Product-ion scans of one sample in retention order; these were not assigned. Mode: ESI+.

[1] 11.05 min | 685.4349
90.9764 32
123.0419 59
137.0576 39
158.9630 56
193.0838 43
209.0753 28
216.9236 136
218.9182 46
226.9520 190
237.1071 39
251.1238 29
253.1031 30
293.1340 26
296.1543 24
562.5176 83
683.4393 28
683.6261 35
685.4338 999

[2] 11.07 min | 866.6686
226.9509 16
866.6691 999

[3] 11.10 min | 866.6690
200.9516 11
216.9212 5
226.9497 32
253.1020 7
256.9604 6
394.8853 6
866.6691 999

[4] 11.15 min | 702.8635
90.9755 76
123.0409 32
158.9633 233
226.9510 999
227.9548 42
294.9399 33
362.9256 138
430.9153 43

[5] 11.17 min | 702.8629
90.9758 92
123.0417 37
158.9633 287
181.0848 21
211.0972 22
223.0929 20
226.9508 999
227.9558 37
294.9417 67
362.9249 143
430.9111 48

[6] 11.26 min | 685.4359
685.4360 999

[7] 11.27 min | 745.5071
83.0601 999
84.0633 66
158.9636 33
200.9520 123
226.9506 93
336.9307 46
685.4376 181
686.4379 90
687.4454 35
709.3817 29
742.5627 36

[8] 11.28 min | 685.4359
685.4357 999

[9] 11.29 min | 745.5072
83.0602 999
84.0631 45
158.9633 25
200.9518 147
216.9234 27
226.9507 145
255.1204 21
336.9287 98
339.2301 28
362.9272 21
507.4171 25
508.4127 39
685.4384 205
686.4427 53
709.3751 62
742.5720 41
743.5681 34

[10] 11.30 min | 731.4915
158.9620 31
197.0790 20
226.9499 75
495.2667 23
551.3247 32
607.3920 23
663.4510 24
686.4396 227
687.4422 999
688.4444 201
689.4496 32

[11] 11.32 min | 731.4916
90.9762 53
123.0417 70
137.0562 36
158.9626 73
181.0834 56
195.0992 44
200.9525 83
216.9242 36
226.9499 214
255.1203 43
665.5142 77
685.4437 52
686.4359 224
687.4404 999
688.4437 191
728.5095 36
729.4202 34
729.6401 53

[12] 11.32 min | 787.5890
123.0410 21
124.0868 94
125.0842 24
158.9637 28
184.0726 20
195.0964 13
200.9520 28
216.9226 22
226.9513 144
237.1108 19
267.1209 14
310.9289 13
311.9267 12
312.9900 14
362.9249 29
650.5634 15
785.6561 13
787.5883 999

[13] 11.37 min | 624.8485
90.9757 65
123.0412 35
137.0591 28
158.9629 157
181.0812 33
200.9521 100
216.9220 244
218.9201 69
226.9511 382
352.8987 30
354.8938 21
393.9756 24
455.9881 24
477.9892 41
540.0067 97
558.0176 35
622.0289 999
623.0322 172

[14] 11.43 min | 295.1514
90.9767 999
91.9815 42
123.0426 66
158.9639 458
159.9664 43
179.0676 141
179.1055 42
195.0984 67
213.1135 44
226.9500 84
235.0960 102
235.1239 45
236.0954 49
237.1120 160
238.1164 72
293.1367 70
293.1724 47
295.1524 77

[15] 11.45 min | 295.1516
90.9764 999
123.0393 58
158.9630 489
161.0193 37
163.0741 65
179.0668 183
179.1037 43
180.0711 59
186.2191 32
195.1022 43
209.0743 36
223.0879 33
226.9508 56
235.0944 40
235.1317 48
237.1079 197
293.1725 65
295.1525 191

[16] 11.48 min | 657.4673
90.9761 27
123.0395 29
181.0819 29
209.0778 25
226.9485 38
295.1495 37
588.5311 327
589.4805 999
590.4836 417
591.4850 115
592.4869 21
655.5504 20

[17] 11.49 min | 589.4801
90.9777 137
123.0412 288
158.9619 190
181.0819 170
193.0847 181
209.0790 176
211.0906 230
223.0933 179
226.9541 138
255.1215 138
265.1036 158
295.1524 160
311.1445 184
337.1687 160
586.4359 158
587.3031 151
587.5494 999
589.4846 733

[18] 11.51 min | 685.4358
90.9760 43
226.9508 30
615.4953 840
616.4987 388
617.5024 102
685.4352 999

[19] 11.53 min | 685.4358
90.9765 31
123.0417 14
137.0554 16
158.9636 13
211.0945 13
216.9214 23
226.9511 42
237.1082 20
253.1035 16
267.1221 12
359.2505 13
615.4955 591
616.5003 266
617.5012 68
685.4351 999

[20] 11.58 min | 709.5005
90.9762 38
123.0418 26
158.9643 43
181.0822 20
209.0771 24
211.0933 22
216.9240 39
226.9494 90
267.1172 20
337.2769 21
437.1967 34
641.5115 999
642.5154 431
643.5212 104
706.4816 29
706.8297 26
707.6049 22

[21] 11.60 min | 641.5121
123.0437 178
132.9865 74
137.0555 84
158.9637 227
181.0841 73
197.0810 83
209.0756 103
216.9219 85
223.0931 70
226.9521 295
230.9836 71
235.1297 69
237.1076 77
251.1239 94
298.9697 86
311.2935 66
638.5502 82
641.5101 999

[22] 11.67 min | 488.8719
80.9480 225
90.9752 505
123.0402 106
135.0042 80
137.0594 105
147.0025 96
149.0181 87
150.9961 81
158.9632 999
197.0798 87
209.0780 162
216.9226 580
218.9168 178
221.1147 71
226.9511 373
431.3547 71
487.3297 140
487.3654 324

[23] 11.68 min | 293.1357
90.9757 999
123.0424 39
158.9633 493
179.0663 116
226.9495 103
235.0938 93
237.1120 152
291.1509 57
293.1384 51

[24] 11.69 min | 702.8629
90.9766 62
123.0423 24
158.9631 266
226.9507 999
227.9541 31
294.9368 52
362.9253 127
430.9151 47

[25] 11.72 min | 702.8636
90.9756 44
158.9631 249
226.9505 999
227.9537 32
294.9373 55
362.9249 145
430.9095 56

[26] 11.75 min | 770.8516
90.9758 53
158.9633 150
226.9506 999
227.9541 50
294.9395 68
362.9255 230
430.9151 99
498.8976 21
767.6471 28

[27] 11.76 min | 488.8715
80.9478 86
90.9758 424
123.0414 107
137.0566 76
149.0165 89
150.9308 99
150.9979 79
158.9632 999
165.0869 68
193.0842 68
200.9541 131
209.0766 158
216.9228 333
218.9162 101
226.9508 396
265.1015 80
351.1410 70
487.3622 221

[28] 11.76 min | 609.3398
90.9751 31
123.0411 40
132.9872 21
137.0569 31
158.9631 97
181.0822 27
195.0997 39
197.0780 33
200.9510 496
205.0414 42
209.0782 32
226.9504 128
237.1067 25
255.1166 22
270.9775 30
336.9271 77
607.3190 92
609.3392 999

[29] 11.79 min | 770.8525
90.9771 21
158.9636 167
197.0797 24
226.9511 999
227.9546 30
237.1104 20
294.9393 66
362.9261 229
363.9286 20
430.9136 115

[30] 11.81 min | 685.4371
90.9763 18
123.0419 33
132.9874 12
137.0580 21
158.9629 22
169.0486 14
179.0696 22
181.0822 11
193.0868 18
197.0772 11
216.9236 17
226.9505 89
237.1079 19
253.1466 12
343.2167 12
683.3552 13
683.6216 37
685.4359 999

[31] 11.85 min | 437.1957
107.9672 66
121.0613 73
123.0419 137
137.0577 78
162.9989 274
179.0668 77
181.0855 107
193.0836 83
195.1003 90
209.0782 113
237.1076 95
237.1441 65
251.1276 61
253.1031 83
267.1200 74
435.2015 65
435.2299 76
437.1956 999

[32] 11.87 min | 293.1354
90.9763 999
158.9633 363
179.0675 116
195.1018 45
205.0873 37
221.1068 37
226.9546 78
235.0918 55
235.1316 37
237.1085 114
238.1083 31
291.1247 36
291.1589 54
293.1349 74

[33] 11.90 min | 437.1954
123.0407 118
125.0226 76
132.9886 70
137.0571 123
162.9974 184
175.0347 76
197.0787 80
207.0989 76
209.0789 143
230.9825 68
235.1309 70
237.1080 139
251.1251 105
295.1503 64
348.2513 64
435.1981 107
435.2523 76
437.1951 999

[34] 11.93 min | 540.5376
123.0417 114
135.0011 64
158.9638 158
164.0806 64
200.9516 808
226.9520 67
256.2633 735
257.2664 141
274.2764 77
282.2777 62
283.2655 214
284.2927 213
285.2988 59
295.1517 55
311.2943 464
312.2971 186
537.6219 60
540.5353 999

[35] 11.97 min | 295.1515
90.9763 999
123.0404 53
137.0603 24
158.9636 346
179.0671 116
179.1063 38
226.9508 123
235.0974 32
237.1113 146
293.1356 73
295.1513 51

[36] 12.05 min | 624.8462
90.9770 80
158.9632 164
200.9501 103
216.9214 237
218.9196 74
226.9507 363
352.8992 30
393.9688 23
415.9707 26
455.9915 26
475.9903 31
477.9888 44
540.0072 79
621.4163 24
622.0281 999
623.0334 186
623.3145 32

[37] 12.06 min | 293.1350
90.9766 999
158.9641 414
179.0663 53
237.1099 150
291.1183 49
291.1525 45

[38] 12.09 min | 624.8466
90.9770 34
123.0404 20
158.9636 91
200.9507 66
216.9209 142
218.9212 41
226.9513 207
331.9577 22
393.9758 23
455.9864 22
477.9864 46
478.9890 23
540.0048 95
558.0153 46
622.0292 999
623.0312 166
623.3199 20

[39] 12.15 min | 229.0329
144.9816 72
146.9796 41
162.9921 999
163.9948 61
164.9902 625
165.9930 25
172.9876 474
173.9901 33
174.9857 284
227.0348 22

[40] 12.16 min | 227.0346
144.9815 69
146.9794 21
162.9920 999
163.9947 47
164.9902 369
172.9875 478
174.9858 150
227.0342 28

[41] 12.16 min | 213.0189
111.0374 36
129.0474 36
130.9657 35
144.9811 74
145.0401 22
146.9802 27
148.9763 296
150.9744 82
158.9719 118
160.9703 38
162.9920 999
163.9957 31
164.9904 322
172.9877 503
173.9899 22
174.9862 152

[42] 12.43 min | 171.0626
84.9384 72
84.9576 82
88.0134 125
88.9075 88
90.9033 999
90.9770 125
96.9367 90
99.0003 76
107.9502 100
108.9134 90
113.9636 136
122.0185 149
123.0796 70
130.0068 72
130.9646 143
131.9282 195
133.9680 98
149.9414 149

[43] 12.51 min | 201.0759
89.9402 270
90.9498 209
96.9376 153
107.9514 219
113.9647 248
114.9479 127
115.9600 505
115.9814 164
117.9384 178
128.9514 999
130.9668 132
131.9768 411
132.9595 135
133.9698 260
135.9460 306
146.9621 290
148.9813 142
158.9656 135

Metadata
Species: Mus musculus
Instrument: maXis
Preparation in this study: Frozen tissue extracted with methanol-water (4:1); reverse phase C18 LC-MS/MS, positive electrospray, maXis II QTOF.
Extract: methanol-water (4:1)
Sex: male
Medium: protein restricted
Treatment: gavage of labeled Phe-CA
Method: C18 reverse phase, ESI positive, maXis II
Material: small intestine
Latitude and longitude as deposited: 32.88 N, 117.23 W
Title: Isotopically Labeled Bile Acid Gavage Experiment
